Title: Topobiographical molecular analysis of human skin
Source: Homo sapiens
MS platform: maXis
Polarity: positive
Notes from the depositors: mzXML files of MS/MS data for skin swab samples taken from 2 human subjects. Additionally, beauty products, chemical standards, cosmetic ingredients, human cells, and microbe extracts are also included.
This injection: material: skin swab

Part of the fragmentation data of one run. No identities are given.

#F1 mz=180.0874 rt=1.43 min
DOMINANT (over 25%): 180.090 171.084 143.105 125.092. INTERMEDIATE (5 to 25%): 178.120 174.015 172.090 168.090 168.072 167.055 166.062 165.082 163.075 162.130 162.077 162.003 161.086 159.970 157.049 151.075 144.111 142.954 141.960 137.029 131.998 129.025 126.980 107.088.

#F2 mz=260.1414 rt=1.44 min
DOMINANT (over 25%): 258.257 256.020 245.029 242.035 231.016 227.159 226.000 211.098 199.168 199.063 199.042 197.181 191.051 189.034 181.056 180.091 173.046 171.079 163.078 158.968 145.047 144.067 143.103 143.061 142.976 129.018 125.097 118.050.

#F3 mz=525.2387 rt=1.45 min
DOMINANT (over 25%): 365.135. INTERMEDIATE (5 to 25%): 522.408 510.943 466.970 460.232 433.468 428.074 387.044 367.145 367.065 366.137 365.971 365.233 358.076 337.097 274.019 255.009 209.127.

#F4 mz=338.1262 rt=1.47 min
DOMINANT (over 25%): 302.113 301.146 299.117 293.127 240.244 207.090 206.090 204.032 184.108 183.100 179.059 151.068 130.979 130.120 97.967.

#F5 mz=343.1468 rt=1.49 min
DOMINANT (over 25%): 163.074 105.033. INTERMEDIATE (5 to 25%): 333.683 301.132 290.915 282.008 277.138 209.152 184.097 183.095 164.082 163.027 149.056 148.995 136.072 106.035.

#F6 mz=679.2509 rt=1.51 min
DOMINANT (over 25%): 366.139 365.134 337.103. INTERMEDIATE (5 to 25%): 621.344 621.072 598.805 594.745 593.093 562.029 525.042 519.630 455.280 444.082 392.775 367.148 361.186 345.136 339.112 338.105 322.391 304.977 291.033 181.083 115.038.

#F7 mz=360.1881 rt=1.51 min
DOMINANT (over 25%): 163.075 105.033. INTERMEDIATE (5 to 25%): 164.079 123.046. MINOR (up to 5%): 274.049.

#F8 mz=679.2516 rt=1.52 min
DOMINANT (over 25%): 366.141 365.135 337.103. INTERMEDIATE (5 to 25%): 675.178 615.827 571.026 556.125 523.126 376.960 375.992 373.898 367.135 343.145 338.108 336.176 321.026 292.144 261.109 257.868 183.103 163.075 153.061.

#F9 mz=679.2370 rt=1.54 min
DOMINANT (over 25%): 365.134 337.101. INTERMEDIATE (5 to 25%): 367.138 366.135 338.109. MINOR (up to 5%): 313.951.

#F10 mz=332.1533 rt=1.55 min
DOMINANT (over 25%): 149.058. INTERMEDIATE (5 to 25%): 303.091 274.101 267.158 264.865 259.887 258.044 257.268 247.084 236.084 182.071 177.036 151.090 151.060 150.059 149.989 123.969 115.055 106.034 105.032. MINOR (up to 5%): 217.077.

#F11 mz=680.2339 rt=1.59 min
DOMINANT (over 25%): 365.134 337.104. INTERMEDIATE (5 to 25%): 366.135 338.106. MINOR (up to 5%): 514.076 367.142 243.097.

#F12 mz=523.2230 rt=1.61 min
DOMINANT (over 25%): 365.135. INTERMEDIATE (5 to 25%): 367.141 367.082 366.140 359.021 345.082 337.106 329.178 299.011 205.053 181.080 145.064 111.046.

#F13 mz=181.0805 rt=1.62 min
DOMINANT (over 25%): 181.083 141.958. INTERMEDIATE (5 to 25%): 179.071 177.980 167.058 163.109 160.058 159.966 155.065 152.054 147.012 145.018 144.100 140.046 139.050 138.088 137.062 127.041 123.044 121.100 120.041 113.963 111.056 105.031 101.936 100.989 100.074 97.968.

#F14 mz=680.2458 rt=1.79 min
DOMINANT (over 25%): 366.136 365.133 337.105. INTERMEDIATE (5 to 25%): 636.873 525.120 520.075 462.119 447.020 435.117 367.136 363.188 344.022 338.948 338.110 285.972 272.058 246.912 205.990 205.158 149.061. MINOR (up to 5%): 432.772 357.046.

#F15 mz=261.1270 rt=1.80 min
DOMINANT (over 25%): 261.125. INTERMEDIATE (5 to 25%): 259.093 243.064 242.087 230.078 225.113 207.138 201.120 189.124 181.083 171.085 154.150 127.034 115.051 91.057. MINOR (up to 5%): 242.112 231.984 218.993 217.067 212.058 211.040 198.056 191.070 149.090 135.035 121.097 117.054 116.071.

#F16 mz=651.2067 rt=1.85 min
DOMINANT (over 25%): 337.105. INTERMEDIATE (5 to 25%): 592.693 521.614 505.073 490.511 482.460 454.102 416.988 387.052 365.123 338.106 337.158 325.107 323.968 307.152 298.001 295.043 292.886 292.090 287.002 280.991 265.141 257.071 253.017 221.108. MINOR (up to 5%): 565.121 366.127 339.103.

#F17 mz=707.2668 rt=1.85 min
DOMINANT (over 25%): 366.136 365.136. INTERMEDIATE (5 to 25%): 694.015 659.305 654.104 591.150 569.531 545.126 545.061 443.238 440.058 384.986 367.144 366.957 364.983 358.950 301.060 281.075 244.103 238.068 234.995 196.108 181.027 105.029. MINOR (up to 5%): 402.080.

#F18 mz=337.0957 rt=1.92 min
DOMINANT (over 25%): 334.222 323.750 317.818 311.158 304.045 297.274 273.033 207.028 198.092 167.858 150.977 141.097.

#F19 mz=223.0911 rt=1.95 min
DOMINANT (over 25%): 223.093. INTERMEDIATE (5 to 25%): 221.081 159.964 141.956. MINOR (up to 5%): 220.112 215.027 207.099 203.059 197.125 185.048 183.101 182.979 179.138 168.108 165.080 161.129 161.104 161.061 160.998 153.916 141.040 139.019 135.086 131.082 123.035 121.099 120.986 116.970.

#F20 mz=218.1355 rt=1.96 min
DOMINANT (over 25%): 183.102. INTERMEDIATE (5 to 25%): 209.133 201.109 199.098 189.004 184.103 179.069 173.010 167.107 166.088 165.092 160.094 141.052 140.039 139.076 138.027 127.074 125.057 123.078 119.082 117.007 107.095 105.033 99.043 97.969 97.060. MINOR (up to 5%): 124.118 114.064.

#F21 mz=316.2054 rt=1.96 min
DOMINANT (over 25%): 149.059. INTERMEDIATE (5 to 25%): 314.154 301.008 299.961 279.191 275.080 271.047 268.906 259.087 257.071 235.041 217.117 216.116 212.070 210.057 207.079 203.138 201.109 201.081 201.053 199.034 176.091 175.094 150.060 123.084 106.036 105.032 96.994.

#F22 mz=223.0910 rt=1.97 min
DOMINANT (over 25%): 223.093. INTERMEDIATE (5 to 25%): 221.072 207.099 205.080 155.975 141.956 135.077 123.078 105.031. MINOR (up to 5%): 215.026 213.953 209.118 206.999 203.073 183.063 179.071 169.089 165.121 161.099 150.099 149.134 141.092 139.077 133.106 120.052 106.038 97.066 95.974.

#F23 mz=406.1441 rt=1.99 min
DOMINANT (over 25%): 304.088 303.085. INTERMEDIATE (5 to 25%): 348.020 308.016 288.067 285.085 255.095 255.051 251.082 247.009 227.085 223.096 209.078 207.102 207.067 189.053 175.040 167.109 163.073 152.040 151.036 147.043 139.037 123.045 119.048 105.033 99.005 98.975.

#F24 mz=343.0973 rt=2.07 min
DOMINANT (over 25%): 181.049 163.075 105.033. INTERMEDIATE (5 to 25%): 343.096 323.814 317.110 309.075 301.003 299.007 265.018 237.102 193.047 182.058 177.000 165.056 164.080 147.046 142.074 114.109 112.035 109.023 108.018 106.035. MINOR (up to 5%): 199.057 183.065 165.085 140.043 123.119.

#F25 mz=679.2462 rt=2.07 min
DOMINANT (over 25%): 365.135 337.104. INTERMEDIATE (5 to 25%): 367.141 366.136 353.086 338.105. MINOR (up to 5%): 583.916 568.463 516.206 485.171 411.194 367.277 357.937 317.155 293.093 233.027 201.002 185.080 123.033.

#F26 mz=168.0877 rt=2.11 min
DOMINANT (over 25%): 168.090 149.116. INTERMEDIATE (5 to 25%): 150.121 147.031 132.108 131.106 123.047 117.091.

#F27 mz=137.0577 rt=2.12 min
DOMINANT (over 25%): 137.059. INTERMEDIATE (5 to 25%): 122.033 112.046. MINOR (up to 5%): 135.039 123.039 121.056 121.027 117.041 111.900 107.048 103.039 94.043 92.055.

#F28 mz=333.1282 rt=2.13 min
DOMINANT (over 25%): 167.069 149.059 137.059. INTERMEDIATE (5 to 25%): 303.121 223.078 207.042 199.972 183.084 176.075 173.099 171.105 171.075 171.044 169.074 168.078 168.055 165.066 153.051 150.059 138.059 135.047 133.081 124.919 123.043 122.037 117.004 105.032 99.045.

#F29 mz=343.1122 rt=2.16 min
DOMINANT (over 25%): 163.075 105.033. INTERMEDIATE (5 to 25%): 343.113 327.087 325.090 279.188 267.100 255.086 193.046 185.081 184.089 184.069 181.046 172.122 171.093 169.050 165.087 164.079 155.075 153.052 153.027 144.975 141.059 137.057 125.060 122.036 110.038 95.051.

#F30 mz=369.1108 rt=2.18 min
DOMINANT (over 25%): 369.113. INTERMEDIATE (5 to 25%): 231.043 185.084 171.100. MINOR (up to 5%): 367.201 367.098 366.137 343.076 337.220 314.058 303.071 296.048 295.060 285.089 275.021 265.073 223.097 211.055 204.060 193.995 173.015 169.047 167.068 156.067 137.057 126.059 111.038 110.975.
